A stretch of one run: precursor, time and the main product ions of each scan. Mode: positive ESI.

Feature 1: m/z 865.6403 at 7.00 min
Vs [>70%] at m/z 805.6063	200.1112	532.3528	220.1249	202.1679.
S [30-70%] at m/z 205.1396	207.1196	201.1107	860.9974	188.0744.

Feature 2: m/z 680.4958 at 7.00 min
Vs [>70%] at m/z 495.2644	551.3297.
S [30-70%] at m/z 607.3852	439.2036	608.3917	383.1504.
M [10-30%] at m/z 663.4518	664.4518	552.3230	496.2735.

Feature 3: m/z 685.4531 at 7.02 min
Vs [>70%] at m/z 496.2556	440.2116.
S [30-70%] at m/z 361.2161	497.2605	553.3272	293.2593	439.2180	643.2941	608.3984	609.3983.

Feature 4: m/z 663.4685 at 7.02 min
Vs [>70%] at m/z 495.2641.
S [30-70%] at m/z 551.3303	439.2048	496.2690	383.1418.
M [10-30%] at m/z 607.3917	552.3331	608.3932	440.2088.
W [<10%] at m/z 327.0811.

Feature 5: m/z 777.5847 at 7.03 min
Vs [>70%] at m/z 445.8067	444.3039.
S [30-70%] at m/z 607.3875	445.3364	444.8033	142.8215	775.5494	260.1641	659.8730	608.5438.

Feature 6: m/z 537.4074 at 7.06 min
Vs [>70%] at m/z 369.2054.
S [30-70%] at m/z 480.4675	297.1142	286.1845	371.2188	107.9650	170.8877	144.0199	276.1690.
M [10-30%] at m/z 370.2001.

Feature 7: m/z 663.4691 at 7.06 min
Vs [>70%] at m/z 495.2652	551.3282.
S [30-70%] at m/z 439.2042	607.3907.
M [10-30%] at m/z 496.2674	383.1425	552.3373	440.2101	608.3959.
W [<10%] at m/z 327.0767.

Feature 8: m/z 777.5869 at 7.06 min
Vs [>70%] at m/z 607.4198	444.3187	260.1675.
S [30-70%] at m/z 773.5759	664.4677.

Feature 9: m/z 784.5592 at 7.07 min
Vs [>70%] at m/z 122.0991.
M [10-30%] at m/z 124.0912	123.1011.
W [<10%] at m/z 439.2041	128.0419	551.3271	780.6340	118.1288	362.9381	496.2591.

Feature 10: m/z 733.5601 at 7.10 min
Vs [>70%] at m/z 402.6877	465.1242	687.4302	663.4579.

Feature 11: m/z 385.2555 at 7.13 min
Vs [>70%] at m/z 273.1218.
S [30-70%] at m/z 160.9967	102.0100.
M [10-30%] at m/z 274.1265	118.9757.
W [<10%] at m/z 275.1169	119.9720	162.9933	231.0905	172.1066.

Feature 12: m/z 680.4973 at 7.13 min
Vs [>70%] at m/z 495.2672	439.2006	551.3309.
S [30-70%] at m/z 607.3939	496.2711	440.1996	552.3318.
M [10-30%] at m/z 383.1493	664.4584	663.4603.

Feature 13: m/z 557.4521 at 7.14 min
Vs [>70%] at m/z 286.1740	555.4545.

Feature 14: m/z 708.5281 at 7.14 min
Vs [>70%] at m/z 495.2677.
S [30-70%] at m/z 607.4004	551.3275	663.4578	608.3864	439.2053.
M [10-30%] at m/z 496.2571	383.1461	552.3386	664.4492.

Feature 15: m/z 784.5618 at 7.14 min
Vs [>70%] at m/z 122.0964.
M [10-30%] at m/z 385.2529	123.0979.
W [<10%] at m/z 495.2660	126.0733	286.1956	124.0913	782.5416	664.4495	439.2223.

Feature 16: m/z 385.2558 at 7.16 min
Vs [>70%] at m/z 273.1199.
S [30-70%] at m/z 160.9960	274.1252.
M [10-30%] at m/z 102.0132.
W [<10%] at m/z 162.9932	118.9776	275.1151	71.0788	319.3019	162.0046.

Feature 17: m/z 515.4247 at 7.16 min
Vs [>70%] at m/z 513.4100.
M [10-30%] at m/z 143.0139.
W [<10%] at m/z 115.0244	89.0087	133.0374	436.3924	104.9981	161.0360	496.4843	513.1338.

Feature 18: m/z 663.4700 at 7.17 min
Vs [>70%] at m/z 495.2649	551.3212.
S [30-70%] at m/z 383.1424	439.2026	607.3902	496.2719.
M [10-30%] at m/z 552.3339	608.3891	440.2139	307.1069.

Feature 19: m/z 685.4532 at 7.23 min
Vs [>70%] at m/z 173.0842.
S [30-70%] at m/z 272.2110.
M [10-30%] at m/z 440.2191	511.8740	577.7444	283.1626	357.8198	311.3010	284.2578	443.3471.

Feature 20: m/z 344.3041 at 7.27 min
Vs [>70%] at m/z 328.2645.
S [30-70%] at m/z 329.2660.
M [10-30%] at m/z 314.2510	300.2317.
W [<10%] at m/z 292.9203	342.2908	245.1720	330.2740	230.1671	246.1912.

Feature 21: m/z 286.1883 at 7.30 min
Vs [>70%] at m/z 186.0564.
S [30-70%] at m/z 175.0622	200.0764	188.0775.
M [10-30%] at m/z 176.0680	146.0588	196.0781	159.0741	147.0618	105.0312.

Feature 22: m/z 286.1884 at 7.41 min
Vs [>70%] at m/z 175.0631	286.1846	186.0558.
M [10-30%] at m/z 159.0741	200.0749	158.1067	204.0843	284.3487	146.0694	158.0605.

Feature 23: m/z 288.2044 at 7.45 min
Vs [>70%] at m/z 286.1832.
S [30-70%] at m/z 175.0639.
M [10-30%] at m/z 187.0587	147.0693	186.0638	202.0821	146.0538	200.0687.
W [<10%] at m/z 176.0758	162.0545.

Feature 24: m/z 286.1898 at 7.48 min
Vs [>70%] at m/z 186.0561.
S [30-70%] at m/z 175.0663	200.0675.
M [10-30%] at m/z 189.0801	159.0688	146.0584	79.0563	202.0945	187.0520	160.0699.

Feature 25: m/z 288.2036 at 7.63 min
Vs [>70%] at m/z 286.1789	186.0550.
S [30-70%] at m/z 175.0686	188.0694.
M [10-30%] at m/z 146.0619	190.0725	202.0723	159.0817	184.0741	130.0695.

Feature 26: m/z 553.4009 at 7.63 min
Vs [>70%] at m/z 313.1835.
M [10-30%] at m/z 314.1898	263.2094.
W [<10%] at m/z 550.6148	265.9573	200.8645	273.1367	551.4260	226.9484	550.4171.

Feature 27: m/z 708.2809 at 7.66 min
Vs [>70%] at m/z 667.2341.
S [30-70%] at m/z 669.2312	668.2394.
M [10-30%] at m/z 651.2048	383.0828.
W [<10%] at m/z 670.2291	399.0734	445.0414	385.0854	299.0236.

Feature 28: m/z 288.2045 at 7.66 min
Vs [>70%] at m/z 286.1815.
S [30-70%] at m/z 186.0541	187.0592	175.0604.
M [10-30%] at m/z 174.0640	188.0755	162.0616	184.9737	147.0683	159.0736.

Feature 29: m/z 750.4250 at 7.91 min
Vs [>70%] at m/z 709.3778.
S [30-70%] at m/z 710.3755	711.3703.
M [10-30%] at m/z 712.3771.
W [<10%] at m/z 695.3564	216.9184	693.3603	243.9435	655.3046	694.3856.

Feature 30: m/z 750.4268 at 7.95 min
Vs [>70%] at m/z 709.3792.
S [30-70%] at m/z 710.3873	711.3753	712.3817.
M [10-30%] at m/z 226.9540	693.3386	632.3881.
W [<10%] at m/z 488.1946	695.3259	571.2768.

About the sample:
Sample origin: Pseudomonas aeruginosa
Instrument: microTOF LC
Study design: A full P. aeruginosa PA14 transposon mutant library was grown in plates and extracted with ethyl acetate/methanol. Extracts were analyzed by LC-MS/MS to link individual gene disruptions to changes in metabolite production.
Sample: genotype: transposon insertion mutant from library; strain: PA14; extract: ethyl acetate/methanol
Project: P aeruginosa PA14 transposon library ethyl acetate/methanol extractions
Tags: proteomics
Repository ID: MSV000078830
